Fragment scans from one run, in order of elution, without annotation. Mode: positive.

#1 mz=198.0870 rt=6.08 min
(68.884 4),
(82.909 4),
(83.997 3),
(86.017 8),
(94.898 4),
(96.960 3),
(99.029 2),
(106.967 3),
(108.931 3),
(110.003 12),
(113.082 4),
(114.084 4),
(122.984 4),
(124.022 7),
(125.042 5),
(127.999 4),
(133.936 6),
(137.108 7),
(138.073 4),
(139.047 3),
(141.002 20),
(142.003 4),
(151.141 7),
(151.970 27),
(152.956 8),
(154.144 4),
(155.063 5),
(156.034 7),
(161.122 4),
(164.979 10),
(165.959 20),
(169.015 100),
(170.013 23),
(179.184 30),
(180.030 54),
(180.983 19)

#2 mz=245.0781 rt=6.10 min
(104.925 2),
(112.998 3),
(120.006 65),
(124.907 7),
(130.025 2),
(152.832 2),
(157.160 5),
(160.201 2),
(168.961 4),
(171.076 33),
(172.112 6),
(181.234 17),
(183.067 6),
(184.096 4),
(184.967 14),
(186.085 6),
(189.043 2),
(191.866 6),
(197.097 5),
(198.163 5),
(199.129 17),
(200.070 6),
(201.068 12),
(202.236 5),
(203.145 4),
(209.145 4),
(212.145 9),
(212.989 52),
(215.180 5),
(217.168 73),
(226.055 100),
(227.074 70),
(228.145 12),
(229.077 4),
(235.269 2)

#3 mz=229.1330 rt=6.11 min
(69.003 2),
(69.893 4),
(95.134 4),
(98.013 2),
(98.939 2),
(110.956 3),
(115.882 3),
(117.981 10),
(127.124 2),
(128.955 2),
(133.024 2),
(136.990 3),
(151.030 5),
(151.972 5),
(154.089 6),
(154.972 26),
(159.141 2),
(169.030 8),
(173.073 6),
(175.070 15),
(176.110 12),
(178.992 2),
(181.027 16),
(183.158 77),
(184.228 4),
(185.067 3),
(185.912 4),
(186.889 7),
(193.055 28),
(194.160 18),
(196.967 33),
(198.979 4),
(201.048 32),
(211.035 100),
(212.075 35)

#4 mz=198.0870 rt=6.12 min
(69.884 14),
(71.038 3),
(71.927 21),
(82.892 4),
(83.969 5),
(85.916 8),
(90.999 3),
(95.027 5),
(97.037 5),
(99.879 3),
(108.979 3),
(109.949 12),
(112.096 3),
(113.993 3),
(123.079 5),
(124.061 15),
(124.976 4),
(133.977 7),
(137.030 4),
(138.050 4),
(140.925 22),
(141.985 7),
(150.985 7),
(151.952 23),
(153.081 8),
(154.006 4),
(155.018 7),
(156.102 7),
(162.978 4),
(164.959 11),
(165.987 20),
(169.056 100),
(170.111 23),
(179.084 30),
(180.025 65),
(181.048 17)

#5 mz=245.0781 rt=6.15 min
(85.970 3),
(97.024 3),
(99.945 2),
(112.975 3),
(119.929 74),
(125.077 3),
(127.926 2),
(132.074 4),
(134.905 3),
(156.870 4),
(158.046 3),
(161.984 2),
(171.026 40),
(172.187 3),
(181.036 20),
(184.185 6),
(185.146 12),
(188.944 3),
(190.917 4),
(191.965 7),
(195.234 3),
(197.166 4),
(199.181 11),
(200.100 10),
(201.015 10),
(202.163 7),
(202.980 8),
(209.085 4),
(211.975 10),
(213.063 42),
(215.090 3),
(217.188 65),
(226.135 100),
(227.070 72),
(228.137 8),
(230.776 4)

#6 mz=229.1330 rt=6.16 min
(68.879 2),
(69.973 7),
(97.903 3),
(104.957 3),
(110.011 2),
(115.048 2),
(115.989 2),
(117.982 4),
(127.885 2),
(141.105 3),
(142.998 3),
(151.040 3),
(152.119 3),
(153.895 6),
(154.998 22),
(158.090 2),
(169.046 6),
(174.957 9),
(176.046 16),
(181.007 19),
(183.024 67),
(184.122 3),
(185.118 6),
(187.129 2),
(193.153 22),
(194.175 21),
(196.073 3),
(197.020 31),
(199.034 5),
(201.105 23),
(211.062 100),
(212.069 37)

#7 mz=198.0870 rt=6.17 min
(69.967 13),
(82.943 6),
(85.978 9),
(95.021 4),
(95.975 3),
(96.888 4),
(109.937 11),
(111.034 2),
(113.036 4),
(123.041 4),
(124.046 10),
(124.971 5),
(130.062 2),
(133.984 5),
(137.028 4),
(137.999 4),
(138.922 3),
(140.972 18),
(142.131 4),
(151.164 7),
(151.922 20),
(153.111 8),
(154.097 3),
(155.057 4),
(156.001 7),
(161.128 4),
(162.018 2),
(165.054 9),
(166.037 23),
(167.940 3),
(169.068 100),
(169.991 27),
(177.000 2),
(179.162 29),
(180.052 56),
(180.993 17)

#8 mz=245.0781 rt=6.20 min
(85.927 3),
(110.956 2),
(113.066 5),
(119.907 68),
(124.897 4),
(132.019 2),
(153.910 4),
(157.193 2),
(169.064 3),
(170.119 4),
(170.951 38),
(172.029 2),
(181.038 19),
(183.077 4),
(184.071 3),
(185.126 10),
(186.898 2),
(188.068 3),
(189.052 5),
(191.945 9),
(197.986 8),
(199.056 20),
(200.098 9),
(201.184 7),
(202.145 3),
(203.080 3),
(209.097 3),
(212.257 17),
(213.009 38),
(215.034 6),
(216.186 8),
(217.141 61),
(226.093 100),
(227.095 90),
(228.110 8),
(230.923 6)

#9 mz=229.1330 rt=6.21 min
(69.945 9),
(96.904 2),
(97.952 4),
(109.029 3),
(117.957 4),
(128.933 3),
(130.031 3),
(135.173 3),
(136.882 3),
(140.904 3),
(143.994 3),
(146.979 2),
(150.931 6),
(153.039 5),
(155.034 27),
(157.017 3),
(166.916 2),
(169.064 5),
(173.060 2),
(175.078 23),
(176.176 18),
(180.972 17),
(182.981 77),
(184.047 4),
(184.997 5),
(187.083 5),
(193.116 29),
(194.087 20),
(197.077 40),
(198.971 8),
(200.927 40),
(210.212 49),
(211.109 100),
(212.110 33)

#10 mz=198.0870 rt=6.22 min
(69.950 13),
(71.975 22),
(82.941 4),
(86.033 7),
(96.979 4),
(108.989 4),
(109.947 12),
(112.900 4),
(114.030 3),
(123.080 3),
(123.981 11),
(125.015 3),
(126.992 2),
(127.964 3),
(133.943 6),
(134.864 3),
(137.087 8),
(138.042 9),
(140.033 3),
(141.000 21),
(142.052 6),
(151.106 10),
(151.994 24),
(152.990 7),
(153.986 7),
(154.920 6),
(156.065 7),
(161.016 3),
(163.084 5),
(164.963 9),
(165.977 22),
(169.001 100),
(170.082 31),
(179.196 25),
(180.005 57),
(180.987 23)

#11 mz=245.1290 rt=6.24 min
(119.986 64),
(125.105 4),
(130.987 3),
(131.844 2),
(142.942 3),
(148.877 3),
(157.001 2),
(160.105 3),
(160.950 2),
(168.971 5),
(170.995 33),
(181.116 16),
(183.031 5),
(183.995 3),
(184.974 11),
(187.142 3),
(189.078 6),
(191.867 6),
(198.067 6),
(199.083 22),
(200.089 8),
(201.010 13),
(202.049 3),
(203.053 6),
(207.824 2),
(209.037 4),
(212.169 9),
(213.088 43),
(215.159 5),
(216.188 12),
(217.030 70),
(226.221 100),
(227.082 62),
(228.052 19),
(228.909 3),
(231.109 3)

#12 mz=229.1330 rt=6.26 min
(69.899 7),
(83.921 2),
(97.003 4),
(98.079 4),
(105.028 2),
(116.044 4),
(118.047 6),
(135.971 2),
(136.925 3),
(149.071 3),
(151.001 4),
(154.974 18),
(165.082 2),
(167.008 3),
(168.944 5),
(172.913 3),
(175.028 8),
(176.147 16),
(178.840 2),
(181.056 15),
(183.027 76),
(185.055 3),
(186.043 2),
(187.079 5),
(193.084 19),
(194.163 23),
(197.038 33),
(199.095 6),
(201.096 22),
(210.066 20),
(211.052 100),
(212.069 25)

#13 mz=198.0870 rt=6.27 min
(69.923 11),
(71.912 19),
(82.881 3),
(85.914 4),
(94.910 4),
(96.959 3),
(98.026 3),
(108.892 4),
(109.904 8),
(110.921 3),
(112.903 4),
(114.028 3),
(122.990 3),
(124.075 8),
(125.006 4),
(126.974 3),
(128.006 3),
(134.035 4),
(136.032 3),
(137.057 4),
(138.001 3),
(140.981 18),
(142.051 3),
(150.934 7),
(152.051 19),
(153.038 8),
(154.157 4),
(155.923 3),
(163.048 4),
(165.071 8),
(166.050 22),
(168.989 100),
(170.073 23),
(178.986 20),
(179.994 56),
(180.918 18)

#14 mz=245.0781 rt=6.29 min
(97.048 2),
(112.932 3),
(120.010 63),
(125.021 5),
(129.012 4),
(133.057 2),
(154.977 3),
(169.098 2),
(171.036 32),
(181.080 16),
(184.811 21),
(192.050 5),
(198.029 5),
(199.068 19),
(200.064 10),
(200.887 7),
(201.938 3),
(203.056 4),
(209.030 5),
(211.960 3),
(213.044 39),
(215.085 8),
(217.069 47),
(226.108 100),
(227.142 71),
(228.104 7),
(233.110 2)

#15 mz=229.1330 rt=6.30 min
(69.894 10),
(94.983 4),
(97.941 3),
(108.932 3),
(115.996 3),
(119.013 3),
(126.958 2),
(140.880 4),
(143.971 2),
(151.068 4),
(151.988 2),
(154.919 19),
(168.946 4),
(170.906 3),
(173.091 3),
(175.151 12),
(176.141 14),
(181.105 11),
(182.971 77),
(185.116 5),
(186.151 2),
(187.091 3),
(193.019 24),
(194.165 18),
(197.015 33),
(199.094 5),
(201.099 27),
(211.134 100),
(212.128 33)

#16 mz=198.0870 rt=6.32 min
(71.903 19),
(82.925 5),
(85.976 6),
(97.015 5),
(97.913 3),
(105.923 3),
(108.935 4),
(110.010 10),
(113.981 3),
(121.107 5),
(124.052 10),
(124.976 3),
(127.165 3),
(129.985 2),
(134.073 7),
(137.037 7),
(138.021 5),
(138.873 3),
(140.960 14),
(141.995 8),
(151.145 12),
(152.004 21),
(152.874 5),
(153.993 4),
(155.083 6),
(156.050 8),
(161.010 2),
(162.046 5),
(162.945 3),
(164.967 11),
(165.932 17),
(169.094 100),
(170.073 16),
(178.987 22),
(180.032 64),
(180.976 17)

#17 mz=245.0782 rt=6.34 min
(120.042 81),
(124.977 3),
(129.021 3),
(131.015 4),
(145.876 3),
(147.088 4),
(152.856 3),
(156.885 8),
(167.076 3),
(170.146 3),
(171.061 47),
(173.014 3),
(174.144 3),
(181.089 21),
(183.025 7),
(184.123 9),
(184.899 12),
(186.047 4),
(189.169 3),
(191.978 10),
(195.977 4),
(196.960 4),
(197.850 6),
(199.105 19),
(200.198 10),
(201.132 12),
(202.975 7),
(208.092 3),
(208.981 5),
(211.108 4),
(211.891 6),
(213.112 43),
(217.179 73),
(226.149 90),
(227.033 100),
(228.070 15)

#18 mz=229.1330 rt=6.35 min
(69.043 3),
(69.912 7),
(85.974 3),
(96.988 5),
(98.000 4),
(116.044 5),
(117.951 9),
(129.118 3),
(136.967 3),
(148.940 3),
(151.043 7),
(151.848 4),
(155.036 30),
(156.927 2),
(158.074 2),
(167.013 3),
(168.972 10),
(172.939 4),
(175.120 12),
(176.088 20),
(180.950 14),
(182.980 79),
(184.026 3),
(185.086 8),
(193.096 19),
(194.126 21),
(197.090 41),
(198.949 6),
(200.031 2),
(201.083 31),
(210.230 35),
(211.065 100),
(212.039 34)

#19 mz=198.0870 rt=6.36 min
(69.902 12),
(70.955 3),
(71.909 16),
(82.894 4),
(83.933 3),
(85.977 7),
(94.953 3),
(96.925 3),
(109.996 12),
(112.901 3),
(114.008 3),
(123.002 7),
(124.020 11),
(128.047 3),
(134.026 5),
(134.958 3),
(137.108 3),
(137.985 3),
(139.115 3),
(140.904 20),
(141.955 5),
(151.080 8),
(151.997 19),
(152.989 7),
(153.981 6),
(154.988 7),
(155.979 7),
(162.908 3),
(165.008 8),
(166.032 17),
(169.041 100),
(170.107 27),
(179.111 29),
(180.064 67),
(181.068 17),
(198.086 11)

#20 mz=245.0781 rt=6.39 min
(85.943 8),
(129.061 4),
(130.974 3),
(134.022 3),
(135.050 3),
(143.025 4),
(162.086 3),
(167.086 4),
(171.057 34),
(172.005 5),
(177.099 3),
(181.018 19),
(182.809 5),
(183.913 3),
(184.969 15),
(186.086 3),
(187.949 3),
(192.006 9),
(196.973 3),
(198.086 6),
(199.059 18),
(200.072 5),
(201.102 8),
(202.950 6),
(204.097 3),
(209.038 3),
(212.260 13),
(213.093 36),
(216.265 11),
(217.145 82),
(226.088 100),
(227.064 82),
(227.972 18),
(228.833 4),
(230.852 3),
(236.104 4)

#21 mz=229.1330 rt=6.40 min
(69.894 11),
(84.046 3),
(97.981 3),
(109.015 2),
(116.035 2),
(117.909 2),
(129.116 4),
(136.950 2),
(150.914 11),
(152.126 3),
(154.072 3),
(154.948 21),
(169.048 7),
(172.995 4),
(175.090 15),
(176.031 21),
(181.089 18),
(182.959 100),
(184.003 3),
(185.105 6),
(185.922 5),
(187.065 3),
(188.079 2),
(193.010 20),
(194.086 22),
(196.933 31),
(199.058 8),
(201.146 36),
(210.195 41),
(211.044 98),
(211.990 37)

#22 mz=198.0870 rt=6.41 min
(69.891 13),
(84.916 4),
(85.977 8),
(90.926 4),
(94.940 5),
(95.959 3),
(97.039 4),
(108.986 5),
(109.977 9),
(110.914 3),
(111.937 3),
(122.946 4),
(124.041 10),
(126.948 4),
(127.994 3),
(133.980 5),
(137.000 7),
(137.957 6),
(139.060 4),
(141.080 17),
(142.045 5),
(150.986 9),
(151.951 26),
(153.076 5),
(154.105 4),
(155.201 3),
(156.063 6),
(161.118 4),
(162.058 3),
(165.027 9),
(166.005 18),
(168.956 100),
(170.066 27),
(179.115 28),
(180.033 64),
(181.003 17)

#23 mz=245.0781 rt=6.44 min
(84.967 2),
(120.003 86),
(124.872 9),
(128.962 3),
(131.152 3),
(132.048 7),
(138.910 3),
(159.872 2),
(162.156 4),
(171.060 55),
(174.024 3),
(180.937 20),
(183.012 9),
(184.201 5),
(185.058 14),
(186.011 4),
(187.143 3),
(189.151 2),
(191.946 18),
(194.932 4),
(198.092 5),
(199.094 22),
(200.095 10),
(201.166 7),
(203.057 4),
(209.075 6),
(212.063 11),
(213.024 59),
(214.053 2),
(215.020 4),
(216.947 76),
(226.113 89),
(227.092 100),
(228.136 20),
(230.043 3),
(231.050 3)

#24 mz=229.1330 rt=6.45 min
(69.986 8),
(95.103 4),
(96.958 4),
(97.942 4),
(108.950 3),
(115.935 4),
(117.955 4),
(130.062 2),
(136.923 2),
(138.907 2),
(140.970 3),
(143.878 2),
(151.069 7),
(151.974 2),
(154.890 31),
(156.095 3),
(157.126 3),
(159.122 3),
(168.984 6),
(175.203 12),
(176.148 14),
(180.989 14),
(182.999 68),
(184.143 5),
(184.993 7),
(193.064 15),
(194.141 20),
(196.978 33),
(198.970 10),
(199.891 2),
(201.076 29),
(211.048 100),
(212.113 36)

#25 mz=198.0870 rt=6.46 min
(69.910 12),
(82.941 6),
(85.941 5),
(97.922 3),
(106.987 4),
(109.103 5),
(110.008 11),
(110.967 3),
(113.004 4),
(121.100 3),
(122.978 5),
(124.011 9),
(124.946 3),
(128.046 3),
(134.033 6),
(137.024 4),
(137.871 5),
(139.027 3),
(141.011 21),
(142.135 5),
(151.050 7),
(152.025 19),
(153.145 6),
(154.082 4),
(154.999 6),
(155.980 7),
(160.989 3),
(162.086 4),
(163.102 3),
(164.981 13),
(166.055 20),
(169.013 100),
(170.069 20),
(179.172 36),
(179.986 54),
(180.985 19)

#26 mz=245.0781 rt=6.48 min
(86.046 4),
(97.058 2),
(112.037 5),
(120.023 69),
(125.110 4),
(128.025 2),
(129.023 3),
(130.063 2),
(144.069 2),
(148.149 2),
(168.879 6),
(170.951 34),
(172.184 2),
(181.077 24),
(183.100 8),
(184.205 5),
(185.050 10),
(187.042 5),
(189.178 7),
(191.961 12),
(194.779 2),
(198.032 7),
(198.977 20),
(199.972 4),
(201.017 9),
(202.082 6),
(209.169 6),
(212.086 10),
(213.056 43),
(214.991 7),
(216.029 10),
(217.137 66),
(226.069 100),
(226.982 87),
(228.060 10),
(231.029 2)

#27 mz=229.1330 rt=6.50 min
(69.961 8),
(83.994 4),
(94.880 5),
(97.101 3),
(97.989 4),
(108.979 3),
(115.879 4),
(117.958 6),
(119.016 2),
(128.870 2),
(130.043 3),
(150.949 8),
(153.124 3),
(153.999 4),
(154.962 29),
(158.098 3),
(167.987 3),
(169.088 7),
(172.903 5),
(175.050 18),
(175.999 19),
(178.955 2),
(181.079 15),
(182.999 79),
(184.951 3),
(185.959 3),
(186.996 2),
(193.043 27),
(194.171 14),
(196.962 28),
(199.062 4),
(201.064 29),
(210.138 53),
(211.038 100),
(212.144 40)

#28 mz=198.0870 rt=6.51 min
(69.905 13),
(83.972 3),
(84.878 6),
(85.894 7),
(90.886 5),
(94.989 5),
(96.974 5),
(109.932 14),
(112.949 5),
(113.978 3),
(123.004 5),
(124.024 14),
(124.976 3),
(133.993 5),
(137.066 5),
(138.082 4),
(139.044 4),
(140.860 21),
(141.999 5),
(150.007 3),
(151.018 11),
(151.967 23),
(153.089 8),
(153.917 3),
(155.006 4),
(156.003 8),
(161.056 3),
(162.049 4),
(164.872 17),
(166.035 23),
(168.079 3),
(169.087 100),
(169.990 21),
(178.998 33),
(180.032 71),
(180.994 20)

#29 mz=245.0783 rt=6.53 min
(85.896 5),
(96.938 3),
(99.978 3),
(112.151 4),
(112.965 3),
(119.998 67),
(125.008 4),
(130.032 8),
(130.974 4),
(139.070 4),
(157.109 3),
(170.951 35),
(173.179 4),
(175.038 5),
(181.034 20),
(183.145 6),
(184.011 9),
(185.015 19),
(191.810 6),
(195.054 3),
(198.111 13),
(199.053 18),
(200.235 7),
(201.073 13),
(201.998 6),
(203.123 7),
(209.075 5),
(211.933 12),
(213.059 46),
(215.150 8),
(216.027 8),
(216.994 71),
(226.151 100),
(227.027 70),
(228.083 10),
(230.164 3)

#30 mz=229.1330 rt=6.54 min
(83.994 3),
(95.032 4),
(98.106 3),
(104.939 3),
(109.002 5),
(110.102 2),
(110.998 2),
(116.018 5),
(117.888 4),
(130.064 2),
(136.918 4),
(140.952 2),
(144.001 3),
(151.007 15),
(155.052 25),
(159.101 2),
(167.081 4),
(168.833 9),
(172.935 3),
(175.127 26),
(176.118 10),
(180.993 14),
(182.945 82),
(184.030 6),
(185.020 7),
(187.046 3),
(192.989 40),
(194.210 16),
(197.087 31),
(198.901 5),
(200.247 6),
(201.112 32),
(211.050 100),
(212.057 36)

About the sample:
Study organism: Staphylococcus aureus
Acquired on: LTQ Orbitrap XL
Preparation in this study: Staphylococcus aureus culture extracts analysed by UPLC-MS on an LTQ Orbitrap XL.
Study: Targeted and Untargeted Analysis of Secondary Metabolites to Monitor Growth and Quorum Sensing Inhibition for Methicillin-resistant Staphylococcus aureus (MRSA)
